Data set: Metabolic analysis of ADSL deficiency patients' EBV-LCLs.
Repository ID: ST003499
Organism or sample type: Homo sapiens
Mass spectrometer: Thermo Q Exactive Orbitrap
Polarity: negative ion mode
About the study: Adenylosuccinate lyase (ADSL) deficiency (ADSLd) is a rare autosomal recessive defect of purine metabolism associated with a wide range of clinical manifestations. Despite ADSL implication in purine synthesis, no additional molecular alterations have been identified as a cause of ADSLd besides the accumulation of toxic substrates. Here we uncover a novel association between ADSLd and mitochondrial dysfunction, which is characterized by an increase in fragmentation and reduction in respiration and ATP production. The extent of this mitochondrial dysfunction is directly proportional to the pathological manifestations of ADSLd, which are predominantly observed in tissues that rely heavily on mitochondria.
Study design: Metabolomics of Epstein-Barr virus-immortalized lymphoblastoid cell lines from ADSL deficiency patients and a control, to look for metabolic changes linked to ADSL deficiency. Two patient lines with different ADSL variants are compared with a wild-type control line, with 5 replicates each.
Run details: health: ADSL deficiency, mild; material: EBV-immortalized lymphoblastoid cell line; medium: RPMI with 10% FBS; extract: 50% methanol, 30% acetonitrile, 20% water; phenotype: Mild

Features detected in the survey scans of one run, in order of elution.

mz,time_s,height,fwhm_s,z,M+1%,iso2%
189.077,397,8.7e4,28,-,-,-
206.067,397,8.7e4,16,-,-,-
191.020,397,8.6e4,24,-,-,-
230.061,397,8.6e4,14,-,-,-
191.056,397,8.4e4,21,-,-,-
270.075,397,7.5e4,30,-,-,-
386.183,397,7.3e4,8,-,-,-
245.103,397,6.9e4,9,-,-,-
411.090,397,6.5e4,18,-,-,-
213.052,397,6.3e4,14,-,-,-
138.890,397,6.0e4,20,-,-,-
537.848,397,5.7e4,4,-,-,-
208.083,399,5.5e5,33,-,-,-
256.060,399,4.1e5,26,-,-,-
228.065,399,2.4e5,25,-,-,-
243.087,399,8.8e4,19,-,-,-
223.109,399,6.5e4,18,-,-,-
162.839,399,6.1e4,23,-,-,-
190.072,399,5.2e4,21,-,-,-
160.842,399,5.2e4,14,-,-,-
281.129,399,5.0e4,15,-,-,-
138.860,400,2.9e5,51,-,-,-
154.869,400,2.5e5,20,-,-,-
140.072,400,2.2e5,68,-,-,-
329.153,400,1.1e5,25,-,-,-
261.055,400,1.1e5,21,-,-,-
194.997,400,9.3e4,14,-,-,-
231.087,400,6.8e4,15,-,-,-
217.049,400,6.7e4,16,-,-,-
328.169,400,6.6e4,34,-,-,-
216.088,400,6.2e4,20,-,-,-
241.072,400,6.0e4,19,-,-,-
315.058,400,6.0e4,11,-,-,-
284.775,400,5.6e4,23,-,-,-
241.108,400,5.3e4,16,-,-,-
240.088,400,5.1e4,15,-,-,-
275.099,401,2.5e5,25,-,-,-
118.952,401,1.8e5,53,-,-,-
324.763,401,1.1e5,31,-,-,-
274.105,401,1.1e5,23,-,-,-
